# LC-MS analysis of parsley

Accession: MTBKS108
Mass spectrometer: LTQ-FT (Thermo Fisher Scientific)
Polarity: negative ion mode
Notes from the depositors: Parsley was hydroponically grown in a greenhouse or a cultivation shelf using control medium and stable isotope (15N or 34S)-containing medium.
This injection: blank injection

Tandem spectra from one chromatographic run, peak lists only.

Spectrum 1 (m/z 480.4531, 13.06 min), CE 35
433.8181/100; 436.7304/41; 461.9645/21; 418.9690/17; 450.1598/15; 462.6583/14; 223.0227/13; 385.1857/10; 463.5281/7; 460.0381/6

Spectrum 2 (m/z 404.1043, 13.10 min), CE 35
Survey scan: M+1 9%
385.8008/100; 359.8887/73; 358.1267/65; 358.7447/39; 330.1646/26; 387.1120/20; 335.8222/13; 285.1575/13; 373.9239/13; 327.9661/13; 255.1855/10; 314.2634/9; 321.3791/8; 315.9172/5

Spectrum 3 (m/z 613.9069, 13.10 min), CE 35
568.1746/100; 532.8174/64; 609.6418/63; 546.2926/63; 593.8376/62; 498.7648/61; 499.7606/48; 523.4479/40; 591.1268/38; 565.3701/37; 577.2814/33

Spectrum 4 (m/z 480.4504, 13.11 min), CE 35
404.9386/100; 434.1385/99; 390.2105/68; 391.7851/61; 458.3547/44; 435.1593/36; 408.0876/29; 471.3383/28; 447.1414/27; 425.0361/19; 315.6861/16; 395.9802/15; 335.0164/10

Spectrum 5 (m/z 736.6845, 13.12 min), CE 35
652.6697/100; 675.1528/72; 689.3771/23; 690.2775/16

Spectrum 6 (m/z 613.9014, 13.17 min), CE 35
523.9885/100; 604.8069/26; 567.3728/23; 605.5302/18; 540.0258/13; 568.9011/11; 543.2176/10; 582.7139/10; 595.2934/9; 570.7651/8; 568.0281/7; 535.0374/6

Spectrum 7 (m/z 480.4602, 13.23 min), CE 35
461.7812/100; 433.6769/65; 407.8029/47; 331.2369/27; 435.7563/24; 224.0164/20; 453.0715/16; 362.2592/16; 457.1813/15; 449.7864/12; 406.9796/9; 462.7842/9; 391.9821/8

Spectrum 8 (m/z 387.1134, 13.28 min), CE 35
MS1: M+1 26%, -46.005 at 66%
341.1794/100; 369.8690/6; 296.9132/5; 368.8800/5; 324.1629/3; 358.1816/3; 364.9178/2

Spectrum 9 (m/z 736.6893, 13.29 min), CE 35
690.7517/100; 719.4633/40; 691.3895/22

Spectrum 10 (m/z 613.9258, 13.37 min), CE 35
604.7186/100; 525.4839/61; 591.2689/59; 596.4169/56; 595.8123/39; 526.2020/13; 567.6495/12; 569.2940/12; 541.2813/12; 578.1523/10

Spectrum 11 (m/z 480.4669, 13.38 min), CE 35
461.8056/100; 434.8943/50; 433.9002/34; 391.8423/33; 471.8839/29; 437.2294/21; 442.1161/18; 435.8484/18; 462.8800/18; 390.0549/17; 452.1868/12; 443.7248/12; 450.3000/9; 465.8935/8; 323.1522/6

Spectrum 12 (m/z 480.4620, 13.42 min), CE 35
462.2342/100; 324.1866/79; 450.0399/59; 417.3924/57; 436.3245/56; 390.0757/56; 465.9835/55; 394.0622/54; 373.0117/37; 351.6966/28; 434.2110/25; 418.3096/22; 364.8094/21; 470.9459/17; 464.3766/14

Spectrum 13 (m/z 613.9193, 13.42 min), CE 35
524.0263/100; 590.0361/97; 591.2428/87; 577.7742/52; 570.0354/52; 538.8773/25; 546.8221/25; 567.8572/24

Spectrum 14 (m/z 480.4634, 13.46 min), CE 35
433.9203/100; 461.6946/92; 471.5505/48; 450.4381/39; 458.0797/32; 436.5203/32; 462.4900/22; 434.9005/22; 385.6955/21; 363.1868/19; 174.9383/9; 453.1344/9

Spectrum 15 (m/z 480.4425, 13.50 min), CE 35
373.0897/100; 461.8482/89; 469.8792/67; 435.3908/51; 436.1997/47; 433.9035/46; 463.0349/42; 406.7886/42; 272.8317/39; 391.0049/33; 417.8927/33; 452.7818/25; 450.0587/25; 465.9262/23

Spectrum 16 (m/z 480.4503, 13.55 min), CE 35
461.6770/100; 470.7446/30; 456.9888/30; 434.0994/25; 436.2262/21; 428.9617/21; 435.0064/12; 405.8419/9; 327.3047/7; 390.9477/7; 351.0173/6; 462.7683/6; 392.8208/5; 390.0605/5; 372.0250/5

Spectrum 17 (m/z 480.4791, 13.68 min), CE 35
461.7694/100; 470.2827/90; 433.9876/87; 348.0129/71; 471.6922/42; 427.7804/37; 435.3756/34; 437.0543/30; 406.1821/24; 391.8754/19; 391.1044/16

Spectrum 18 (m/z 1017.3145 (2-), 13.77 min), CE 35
956.8669/100; 1131.3146/78; 904.2151/69; 949.4890/57; 856.9814/53; 924.8639/42

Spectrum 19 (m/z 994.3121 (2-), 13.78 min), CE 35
979.0981/100; 975.8124/48; 853.6123/40

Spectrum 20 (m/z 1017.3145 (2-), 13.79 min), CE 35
1002.3817/100; 907.2106/51; 971.3132/48; 1037.4559/45; 856.8539/45; 974.3501/40

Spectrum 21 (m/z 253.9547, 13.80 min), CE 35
235.9440/100; 208.1165/87; 206.9929/48; 210.0391/14; 209.2009/6; 225.0632/6; 235.0159/5; 225.8526/5; 210.9338/3; 223.9513/3; 180.9172/3; 181.9993/2; 163.9636/2

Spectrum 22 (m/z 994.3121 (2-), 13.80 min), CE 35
588.3622/100; 848.1418/24

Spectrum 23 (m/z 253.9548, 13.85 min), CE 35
235.9545/100; 208.0937/65; 207.0097/60; 210.0925/15; 225.7917/14; 221.9879/10; 224.9868/3; 197.2014/3; 224.0399/3

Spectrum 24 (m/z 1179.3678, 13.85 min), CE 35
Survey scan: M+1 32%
1179.4966/100

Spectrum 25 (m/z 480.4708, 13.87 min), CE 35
434.0889/100; 461.7863/94; 434.7853/86; 460.9508/80; 459.8760/50; 388.0279/42; 406.6555/37; 405.8506/31; 411.8321/31; 470.6645/31; 408.0897/25; 391.7569/19; 472.0677/19; 393.0636/15; 462.8589/14

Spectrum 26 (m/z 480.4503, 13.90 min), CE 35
461.8214/100; 434.8849/48; 405.6635/25; 441.6671/23; 392.1424/22; 464.8300/21; 462.9724/17; 442.3740/14; 456.9892/14; 253.2372/14; 346.8927/10; 406.8163/9

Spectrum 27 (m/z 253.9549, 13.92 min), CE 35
208.0058/100; 235.9501/88; 206.9466/45; 166.1178/6; 210.1496/5; 233.2961/3

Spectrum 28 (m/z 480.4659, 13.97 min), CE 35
462.3944/100; 457.3135/41; 407.0714/37; 436.9115/36; 433.9350/36; 434.8696/34; 207.0881/20; 463.2847/18; 451.7460/18; 159.0427/16; 422.7868/14; 449.7117/12

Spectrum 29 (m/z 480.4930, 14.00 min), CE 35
392.7917/100; 444.8903/45; 457.5017/38; 406.0220/35; 427.8786/33; 451.6936/18; 433.9417/17

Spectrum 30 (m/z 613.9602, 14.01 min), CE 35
596.7758/100; 596.0339/51; 567.9423/49; 574.5309/49; 591.0444/43; 570.0804/38; 582.3943/30; 523.5672/28; 472.1286/26

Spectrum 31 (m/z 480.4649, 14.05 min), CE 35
457.9210/100; 461.8929/93; 471.5043/78; 280.7953/42; 462.9272/31; 435.9664/28; 450.3908/26; 445.2507/23; 257.2694/20; 411.9401/17; 418.9901/17; 417.8100/15; 407.8661/15; 396.3642/14; 434.0083/12

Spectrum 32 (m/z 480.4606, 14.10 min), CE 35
433.9376/100; 425.5176/96; 461.9459/88; 465.0049/69; 458.2508/68; 388.1143/59; 390.7670/36; 471.9851/33; 351.2013/33; 405.9089/31; 393.2797/20; 451.7459/17; 462.9727/17

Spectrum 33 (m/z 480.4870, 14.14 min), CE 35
461.8723/100; 433.8380/65; 434.9484/65; 451.9033/62; 443.9231/30; 379.2431/22; 393.0554/20; 291.8056/14; 414.4149/13

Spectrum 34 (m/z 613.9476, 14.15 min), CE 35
605.9402/100; 590.9438/59; 569.2797/57; 568.0303/31; 570.1139/31; 563.0062/23; 586.7235/16; 604.7355/14; 596.5195/12; 572.2628/9

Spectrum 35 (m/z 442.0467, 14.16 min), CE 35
432.9408/100; 354.0001/34; 398.0147/31; 368.0599/22; 318.9606/16; 410.8602/10; 376.8965/8; 426.8462/8; 373.9440/8; 185.1719/6

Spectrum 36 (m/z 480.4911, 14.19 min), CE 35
461.7780/100; 436.1346/96; 451.6977/72; 435.0944/57; 462.5393/50; 383.6991/36; 305.1696/33; 478.8027/32; 471.8725/30; 412.8643/30; 391.1153/26; 457.8860/23; 443.9624/23; 465.0739/16; 281.0421/13

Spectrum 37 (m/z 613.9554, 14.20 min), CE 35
590.7868/100; 582.2895/98; 576.1176/62; 590.1384/60; 530.7465/52; 488.7803/36; 567.6381/36; 546.6437/25

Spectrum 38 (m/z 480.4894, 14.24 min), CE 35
470.2099/100; 436.1347/94; 461.9325/62; 434.8144/45; 433.8711/35; 436.9226/19; 389.8198/15; 412.9097/13; 457.2909/13; 326.9010/11

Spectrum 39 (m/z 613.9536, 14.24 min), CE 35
556.6578/100; 569.4099/86; 574.2463/69; 568.5692/52; 580.7209/52; 591.4988/46; 548.2516/32; 483.8956/29

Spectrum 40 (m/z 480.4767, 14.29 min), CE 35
434.0838/100; 449.8245/39; 461.8331/34; 463.3590/33; 444.7309/29; 393.1290/24; 458.2000/24; 263.9130/21; 274.9499/21; 436.9243/21; 434.7735/18; 412.6671/18; 390.0172/16; 415.1483/13; 339.2078/11; 442.1576/7
